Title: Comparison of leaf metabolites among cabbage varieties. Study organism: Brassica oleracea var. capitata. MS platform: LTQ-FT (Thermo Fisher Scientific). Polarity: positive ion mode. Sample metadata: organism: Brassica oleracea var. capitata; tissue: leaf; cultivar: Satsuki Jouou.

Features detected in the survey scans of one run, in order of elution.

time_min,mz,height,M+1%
18.09,143.118,7.5e3,-
18.09,1119.767,6.5e3,-
18.17,224.185,1.8e4,-
18.17,493.117,1.6e4,-
18.20,378.039,3.5e4,-
18.20,1139.649,1.8e4,-
18.20,386.059,1.4e4,-
18.20,641.270,1.1e4,-
18.20,726.359,9.3e3,-
18.20,612.289,7.4e3,-
18.20,358.207,7.0e3,-
18.20,376.019,4.6e3,-
18.23,388.036,9.6e3,-
18.23,267.236,6.8e3,-
18.23,611.262,6.5e3,-
18.26,340.110,4.7e4,-
18.26,810.899,3.8e4,32
18.26,610.273,1.3e4,-
18.26,724.151,1.2e4,-
18.29,356.133,4.1e4,-
18.29,469.353,3.6e4,-
18.29,495.114,1.8e4,-
18.29,324.207,8.9e3,-
18.32,947.381,2.0e4,-
18.32,613.211,6.7e3,-
18.36,441.098,3.9e4,-
18.36,355.099,2.8e4,-
18.36,355.094,2.0e4,-
18.36,339.114,1.3e4,-
18.36,142.097,8.9e3,-
18.39,381.035,2.2e4,-
18.39,249.206,2.0e4,-
18.42,834.908,9.5e3,-
18.45,458.126,3.5e4,-
18.45,441.086,1.5e4,-
18.45,198.185,1.2e4,-
18.45,344.108,8.7e3,-
18.45,377.047,6.2e3,-
18.49,876.259,5.1e4,-
18.49,318.153,4.0e4,-
18.49,318.149,3.1e4,-
18.49,876.209,1.2e4,-
18.49,610.296,8.6e3,-
18.52,378.040,3.3e4,-
18.52,610.274,1.5e4,-
18.52,318.160,1.1e4,-
18.55,388.254,2.3e4,-
18.55,224.186,1.8e4,-
18.55,810.453,9.3e3,-
18.63,472.202,3.7e4,-
18.63,223.495,7.7e3,-
18.66,574.025,2.1e4,-
18.66,380.037,1.3e4,-
18.66,308.000,1.2e4,-
18.66,391.284,9.1e3,-
18.66,991.146,8.2e3,-
18.66,611.277,6.0e3,-
18.70,877.144,2.9e4,-
18.70,974.116,2.1e4,-
18.70,479.064,2.0e4,-
18.70,249.206,1.9e4,-
18.73,1049.451,2.4e4,115
18.73,501.060,1.5e4,-
18.73,1121.731,1.3e4,-
18.76,381.035,2.4e4,-
18.76,532.997,1.2e4,-
18.79,143.118,6.1e3,-
18.87,610.273,1.3e4,-
18.87,142.097,1.0e4,-
18.87,610.305,6.9e3,-
18.87,236.185,5.2e3,-
18.87,235.173,5.1e3,-
18.91,469.353,4.1e4,-
18.91,369.114,1.5e4,-
18.91,369.109,1.3e4,-
18.91,195.087,8.8e3,-
18.94,387.119,1.0e4,-
18.99,610.296,1.2e4,-
18.99,1118.764,7.9e3,-
19.02,541.281,2.3e4,-
19.02,495.114,1.7e4,-
19.06,381.035,2.3e4,-
19.06,252.217,6.0e3,-
19.06,376.020,5.9e3,-
19.10,332.171,1.6e4,-
19.10,224.185,1.3e4,-
19.10,641.271,1.0e4,-
19.13,235.176,4.5e4,-
19.13,1146.752,1.9e4,68
19.13,198.185,1.2e4,-
19.13,811.900,7.5e3,-
19.16,476.223,2.4e4,-
19.16,610.223,5.7e3,-
19.16,811.878,5.4e3,-
19.21,432.280,3.3e4,-
19.24,405.156,2.8e4,-
19.24,810.454,6.6e3,-
19.27,570.218,3.9e4,-
19.27,224.185,1.6e4,-
19.27,640.285,9.7e3,-
19.30,382.029,2.1e4,-
19.30,391.284,8.6e3,-
19.30,1123.601,8.3e3,-
19.33,538.191,5.2e4,-
19.33,387.128,4.2e4,-
19.33,1003.475,4.1e4,99
19.33,995.401,3.9e4,65
19.33,409.110,2.4e4,-
19.33,310.153,2.0e4,-
19.33,810.954,4.9e3,-
19.36,225.074,2.8e4,-
19.36,457.092,2.4e4,-
19.36,1495.802,1.9e4,-
19.36,225.072,1.7e4,-
19.36,795.231,1.5e4,-
19.36,612.290,1.3e4,-
19.39,404.162,4.4e4,-
19.39,374.144,2.3e4,-
19.39,223.496,1.4e4,-
19.39,308.000,1.3e4,-
19.43,404.227,3.3e4,-
19.43,381.035,2.7e4,-
19.43,611.264,5.7e3,-
19.43,239.211,5.6e3,-
19.46,387.191,4.2e4,-
19.49,249.206,1.7e4,-
19.49,267.236,8.5e3,-
19.49,469.339,6.6e3,-
19.56,1140.654,1.6e4,-
19.56,607.264,1.3e4,-
19.63,294.264,1.3e4,-
19.63,640.285,7.8e3,-
19.68,379.043,9.6e3,-
19.68,812.417,8.8e3,-
19.68,378.017,5.2e3,-
19.68,381.026,4.6e3,-
19.72,834.408,9.0e3,-
19.75,322.091,1.9e4,-
19.75,198.185,1.3e4,-
19.79,551.351,2.0e4,-
19.79,611.276,7.1e3,-
19.85,818.397,9.3e3,-
19.91,834.908,7.9e3,-
19.91,1101.765,6.7e3,-
19.94,610.274,1.5e4,-
19.94,559.340,6.9e3,-
19.94,818.368,6.6e3,-
19.94,609.234,6.5e3,-
19.97,876.259,4.9e4,-
19.97,470.356,2.0e4,-
19.97,607.264,1.1e4,-
19.97,142.097,8.7e3,-
20.01,470.165,4.1e4,-
20.01,469.348,7.2e3,-
20.05,308.000,1.5e4,-
20.05,198.185,1.2e4,-
20.05,223.499,1.0e4,-
20.08,531.109,3.0e4,-
20.08,493.117,1.5e4,-
20.08,391.284,1.1e4,-
20.13,541.280,1.9e4,-
20.13,811.901,1.1e4,-
20.13,1118.764,6.4e3,-
20.16,444.188,1.6e4,-
20.16,380.036,1.4e4,-
20.16,339.104,1.3e4,-
20.20,387.128,2.1e4,-
20.20,444.196,1.6e4,-
20.23,520.332,1.7e4,-
20.23,1101.736,7.4e3,-
20.26,294.263,1.4e4,-
20.30,378.017,5.4e3,-
20.35,469.353,5.0e4,-
20.35,224.185,1.7e4,-
20.38,495.114,1.5e4,42
20.42,369.118,3.6e4,-
20.42,381.035,2.6e4,-
20.42,772.250,1.5e4,-
20.42,612.289,1.1e4,-
20.42,223.500,7.8e3,-
20.45,531.170,2.5e4,-
20.45,772.228,1.5e4,-
20.45,819.415,1.1e4,-
20.45,540.927,5.8e3,-
20.45,551.332,4.9e3,-
20.48,496.105,4.7e4,-
20.48,266.233,3.4e4,-
20.48,513.131,2.4e4,-
20.48,251.080,2.2e4,-
20.48,249.206,2.0e4,-
20.48,308.000,1.4e4,-
20.48,469.347,6.1e3,-
20.52,399.112,8.9e3,-
20.60,1121.730,1.3e4,-
20.63,654.260,3.2e4,-
20.63,142.097,1.4e4,-
20.63,198.185,1.2e4,-
20.63,810.452,1.0e4,76
20.63,239.212,8.0e3,-
20.63,1124.604,4.6e3,-
